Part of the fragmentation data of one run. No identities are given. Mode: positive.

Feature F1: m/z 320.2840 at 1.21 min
> (161.962,17)
> (189.979,7)
> (272.086,4)
> (290.066,100)
> (291.083,14)

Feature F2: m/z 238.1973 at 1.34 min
> (105.137,7)
> (109.123,11)
> (114.991,10)
> (118.067,20)
> (124.111,9)
> (151.140,8)
> (166.047,100)
> (167.116,10)
> (218.076,17)
> (218.959,10)

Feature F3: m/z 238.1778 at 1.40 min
> (118.038,13)
> (123.946,8)
> (128.078,9)
> (163.084,8)
> (166.012,100)
> (175.928,9)
> (191.990,7)
> (200.834,15)
> (202.991,8)
> (218.947,17)

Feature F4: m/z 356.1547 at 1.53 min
> (337.968,100)
> (338.961,56)

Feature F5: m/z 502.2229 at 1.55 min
> (342.891,12)
> (344.001,7)
> (373.951,100)
> (374.922,21)
> (471.053,6)

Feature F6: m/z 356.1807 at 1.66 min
> (337.968,100)
> (338.946,32)

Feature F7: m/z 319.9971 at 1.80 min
> (161.940,18)
> (189.982,15)
> (210.999,4)
> (271.926,5)
> (290.079,100)
> (291.096,16)
> (300.042,5)
> (301.040,25)
> (302.042,7)

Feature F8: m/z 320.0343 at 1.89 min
> (161.937,13)
> (189.988,7)
> (211.049,8)
> (247.005,7)
> (272.103,8)
> (283.066,6)
> (290.062,100)
> (291.107,10)
> (299.985,4)
> (301.022,26)

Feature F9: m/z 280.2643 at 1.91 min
> (148.021,4)
> (153.057,14)
> (180.028,100)
> (181.043,5)
> (181.998,15)
> (248.085,4)

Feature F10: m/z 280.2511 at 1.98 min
> (148.046,5)
> (153.053,12)
> (180.040,100)
> (181.056,5)
> (182.040,11)

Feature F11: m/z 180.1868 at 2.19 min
> (120.022,70)
> (122.053,55)
> (123.022,23)
> (146.959,11)
> (148.007,46)
> (153.037,45)
> (159.042,5)
> (159.992,100)
> (160.896,17)
> (161.927,14)

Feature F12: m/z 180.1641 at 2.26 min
> (119.896,39)
> (131.928,15)
> (148.022,35)
> (150.991,47)
> (152.993,34)
> (160.048,100)
> (161.053,18)
> (162.115,7)
> (163.115,41)

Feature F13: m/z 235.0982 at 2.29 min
> (121.084,27)
> (164.975,22)
> (173.996,72)
> (187.241,21)
> (189.117,71)
> (191.139,29)
> (193.100,26)
> (215.152,74)
> (216.135,87)
> (217.008,100)

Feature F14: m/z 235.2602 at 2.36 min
> (160.053,18)
> (164.173,41)
> (173.053,26)
> (173.962,53)
> (181.178,19)
> (188.849,25)
> (199.203,29)
> (203.007,26)
> (215.081,34)
> (216.991,100)

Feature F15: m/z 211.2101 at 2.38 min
> (121.146,20)
> (146.954,32)
> (175.178,17)
> (181.991,21)
> (183.138,29)
> (191.031,100)
> (192.085,91)
> (192.990,19)
> (193.120,14)
> (194.053,42)

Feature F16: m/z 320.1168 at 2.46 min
> (162.011,17)
> (180.957,7)
> (189.981,9)
> (250.982,4)
> (272.027,8)
> (274.941,5)
> (290.060,100)
> (291.076,14)
> (301.012,5)

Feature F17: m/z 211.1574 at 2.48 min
> (126.053,57)
> (133.104,45)
> (147.022,50)
> (151.132,100)
> (167.022,82)
> (174.998,67)
> (179.928,22)
> (182.054,25)
> (183.142,39)
> (193.053,48)

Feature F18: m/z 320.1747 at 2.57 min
> (161.940,9)
> (189.981,11)
> (272.044,6)
> (290.066,100)
> (291.054,10)
> (300.927,5)

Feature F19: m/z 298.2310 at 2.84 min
> (180.032,44)
> (181.009,5)
> (182.040,4)
> (279.105,5)
> (280.031,100)
> (281.021,8)

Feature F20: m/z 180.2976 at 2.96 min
> (120.020,18)
> (123.021,29)
> (148.022,100)
> (153.080,44)
> (159.866,33)
> (160.120,55)
> (161.185,49)
> (162.210,90)
> (163.053,61)
> (168.992,70)

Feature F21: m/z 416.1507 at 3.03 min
> (172.113,17)
> (228.137,48)
> (245.078,100)
> (246.169,12)
> (352.882,9)
> (379.183,12)
> (387.116,9)
> (397.084,38)
> (398.102,21)
> (399.180,16)

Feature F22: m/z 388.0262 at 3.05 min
> (161.049,13)
> (181.030,7)
> (188.979,15)
> (221.093,27)
> (235.067,7)
> (249.016,100)
> (249.970,11)
> (292.947,8)
> (369.213,6)
> (370.039,9)

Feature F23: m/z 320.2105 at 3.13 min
> (161.951,22)
> (181.017,6)
> (190.022,7)
> (272.061,8)
> (273.049,7)
> (284.065,7)
> (290.057,100)
> (291.075,16)
> (300.945,13)
> (301.977,6)

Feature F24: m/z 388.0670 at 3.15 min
> (160.990,6)
> (181.019,7)
> (189.055,8)
> (221.029,24)
> (247.042,5)
> (249.007,100)
> (250.018,13)
> (369.129,7)
> (370.171,5)
> (371.066,6)

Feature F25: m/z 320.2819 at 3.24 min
> (161.976,29)
> (189.986,12)
> (273.045,12)
> (290.058,100)
> (291.116,12)
> (300.998,14)
> (302.056,5)

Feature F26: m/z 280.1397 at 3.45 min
> (148.021,5)
> (153.031,13)
> (180.037,100)
> (181.002,7)
> (181.995,12)
> (262.174,4)

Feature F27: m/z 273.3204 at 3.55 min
> (143.996,13)
> (195.082,23)
> (209.004,26)
> (225.013,9)
> (226.040,6)
> (237.068,30)
> (242.035,8)
> (253.087,12)
> (255.041,100)
> (256.006,7)

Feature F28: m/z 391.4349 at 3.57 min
> (199.072,9)
> (227.132,21)
> (245.106,20)
> (268.157,8)
> (345.191,8)
> (363.169,100)
> (364.125,13)
> (373.099,86)
> (374.076,20)
> (375.036,10)

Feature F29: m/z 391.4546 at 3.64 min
> (216.019,36)
> (245.127,15)
> (268.135,11)
> (300.051,100)
> (343.065,11)
> (361.032,22)
> (363.171,59)
> (373.104,99)
> (374.116,27)
> (375.098,29)

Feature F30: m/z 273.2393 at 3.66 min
> (144.083,100)
> (189.148,39)
> (217.112,46)
> (226.129,27)
> (227.948,21)
> (241.977,35)
> (253.072,97)
> (254.075,59)
> (255.034,90)
> (256.043,53)

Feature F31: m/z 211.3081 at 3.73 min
> (138.125,38)
> (147.068,81)
> (154.128,36)
> (163.085,39)
> (181.080,100)
> (182.121,54)
> (183.095,71)
> (191.130,58)
> (193.085,38)
> (193.959,35)

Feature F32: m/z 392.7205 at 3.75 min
> (199.115,15)
> (216.040,42)
> (300.043,100)
> (333.032,14)
> (361.084,20)
> (363.127,40)
> (373.126,58)
> (374.073,41)
> (375.082,39)
> (376.090,19)

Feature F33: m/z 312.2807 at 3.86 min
> (117.074,11)
> (145.030,75)
> (146.094,8)
> (175.015,4)
> (176.044,4)
> (177.011,100)
> (178.022,12)
> (188.010,74)

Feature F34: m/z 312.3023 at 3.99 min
> (145.057,88)
> (155.976,11)
> (175.037,15)
> (177.006,100)
> (188.027,51)
> (198.958,12)
> (222.911,13)
> (275.092,11)
> (293.031,63)
> (294.076,30)

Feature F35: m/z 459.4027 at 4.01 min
> (240.068,21)
> (275.106,8)
> (295.997,12)
> (314.042,100)
> (315.082,14)
> (416.873,7)
> (441.116,17)
> (442.100,8)
> (442.963,6)
> (443.138,8)

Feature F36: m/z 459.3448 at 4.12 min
> (210.047,21)
> (240.044,13)
> (270.085,10)
> (296.051,22)
> (314.047,100)
> (315.032,11)
> (332.042,6)
> (441.080,12)
> (442.174,7)
> (443.065,6)

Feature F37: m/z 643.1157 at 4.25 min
> (262.961,13)
> (333.021,100)
> (334.061,12)

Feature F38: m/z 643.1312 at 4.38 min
> (311.987,30)
> (313.117,38)
> (332.999,100)
> (345.104,41)
> (428.175,56)
> (579.015,45)
> (579.994,24)
> (624.094,52)
> (625.144,30)
> (626.101,27)

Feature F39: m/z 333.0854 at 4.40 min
> (197.148,39)
> (225.065,35)
> (262.974,100)
> (285.127,19)
> (287.061,29)
> (303.837,19)
> (313.234,100)
> (314.143,48)
> (315.061,46)
> (316.131,42)

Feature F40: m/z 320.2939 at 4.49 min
> (159.105,10)
> (161.985,33)
> (190.026,9)
> (211.080,11)
> (272.015,25)
> (290.043,100)
> (291.057,13)
> (301.110,28)
> (302.001,24)
> (302.995,15)

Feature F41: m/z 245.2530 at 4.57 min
> (120.106,100)
> (147.095,18)
> (186.161,22)
> (197.054,10)
> (201.068,26)
> (203.037,26)
> (215.140,31)
> (217.048,52)
> (224.982,23)
> (227.082,16)

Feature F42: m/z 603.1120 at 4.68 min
> (306.011,62)
> (312.997,38)
> (314.007,17)
> (320.073,100)
> (321.115,27)
> (566.019,14)
> (567.176,19)
> (568.149,15)
> (584.104,20)
> (586.078,32)

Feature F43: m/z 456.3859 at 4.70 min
> (164.052,100)
> (165.063,12)
> (179.005,14)
> (196.981,69)
> (224.961,57)
> (418.991,7)
> (429.104,10)
> (437.081,14)
> (438.023,11)
> (439.128,16)

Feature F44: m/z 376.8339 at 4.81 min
> (213.030,100)
> (214.022,11)
> (225.013,20)
> (243.068,13)
> (244.058,13)
> (256.047,21)
> (257.052,76)
> (258.042,14)
> (360.051,72)
> (361.046,15)

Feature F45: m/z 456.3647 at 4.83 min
> (164.059,65)
> (397.030,33)
> (412.096,39)
> (414.053,33)
> (427.019,52)
> (428.087,40)
> (437.108,100)
> (438.068,93)
> (439.140,76)
> (440.044,83)

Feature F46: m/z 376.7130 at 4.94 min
> (213.022,100)
> (214.018,12)
> (225.010,20)
> (256.980,17)
> (272.010,16)
> (332.048,21)
> (357.030,13)
> (358.055,11)
> (359.107,15)
> (360.007,15)

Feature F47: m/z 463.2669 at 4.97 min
> (317.971,53)
> (335.987,100)
> (337.999,43)
> (418.033,74)
> (420.049,40)
> (436.033,88)
> (437.999,41)
> (444.139,73)
> (445.138,28)
> (446.089,26)

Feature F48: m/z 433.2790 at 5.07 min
> (195.100,60)
> (196.147,9)
> (223.091,100)
> (224.081,17)
> (251.062,72)
> (252.064,11)
> (397.136,14)
> (414.120,7)
> (415.135,34)
> (416.174,9)

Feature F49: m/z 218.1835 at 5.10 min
> (113.991,63)
> (125.040,45)
> (145.068,97)
> (147.959,78)
> (158.116,48)
> (171.991,100)
> (173.021,40)
> (175.022,51)
> (180.110,40)
> (200.006,75)

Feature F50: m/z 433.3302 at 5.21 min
> (195.137,33)
> (223.100,44)
> (251.056,26)
> (274.053,17)
> (376.084,19)
> (413.861,25)
> (414.144,72)
> (415.114,100)
> (416.111,69)
> (417.057,17)

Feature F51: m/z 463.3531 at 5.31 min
> (291.997,25)
> (317.982,50)
> (320.008,18)
> (335.967,95)
> (338.004,40)
> (418.034,55)
> (420.027,17)
> (436.024,100)
> (437.014,15)
> (438.032,53)

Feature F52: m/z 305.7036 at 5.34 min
> (215.003,13)
> (215.959,22)
> (240.923,13)
> (259.151,9)
> (273.035,10)
> (274.965,100)
> (275.968,17)
> (286.143,11)
> (287.026,27)
> (288.099,11)

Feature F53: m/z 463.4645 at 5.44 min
> (308.973,13)
> (317.946,31)
> (319.983,13)
> (335.973,83)
> (337.967,33)
> (418.071,63)
> (419.990,15)
> (436.008,100)
> (437.970,27)
> (447.111,13)

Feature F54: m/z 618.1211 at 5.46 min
> (289.016,19)
> (298.062,23)
> (320.052,53)
> (353.099,15)
> (357.099,52)
> (481.103,100)
> (482.072,16)
> (488.082,71)
> (489.114,19)
> (599.067,34)

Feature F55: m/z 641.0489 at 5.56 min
> (486.100,10)
> (488.130,15)
> (489.076,5)
> (621.119,5)
> (622.204,6)
> (623.116,100)
> (624.062,37)

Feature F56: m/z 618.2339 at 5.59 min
> (272.099,61)
> (320.101,99)
> (357.066,32)
> (460.038,26)
> (462.110,100)
> (481.125,69)
> (488.095,47)
> (598.148,25)
> (599.147,32)
> (600.030,25)

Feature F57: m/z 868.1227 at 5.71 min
> (463.101,10)
> (464.144,11)
> (465.068,100)
> (466.066,30)
> (467.086,4)
> (722.347,5)
> (850.422,55)
> (851.436,24)

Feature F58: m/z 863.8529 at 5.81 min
> (463.049,100)
> (464.033,17)
> (465.044,15)

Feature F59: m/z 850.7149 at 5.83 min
> (364.270,41)
> (365.246,10)
> (378.278,12)
> (379.278,17)
> (380.244,17)
> (396.273,25)
> (397.271,4)
> (704.339,100)
> (705.343,38)
> (706.333,16)

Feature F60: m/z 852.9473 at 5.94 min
> (398.264,23)
> (399.327,9)
> (706.371,100)
> (707.342,41)
> (708.338,8)

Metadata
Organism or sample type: Fungi
Acquired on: amaZon X
Preparation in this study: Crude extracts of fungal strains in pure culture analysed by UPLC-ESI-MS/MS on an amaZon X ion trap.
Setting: root endosphere isolate
Material: crude extract of pure fungal culture
Method: UPLC-ESI-MS/MS, amaZon X
Study: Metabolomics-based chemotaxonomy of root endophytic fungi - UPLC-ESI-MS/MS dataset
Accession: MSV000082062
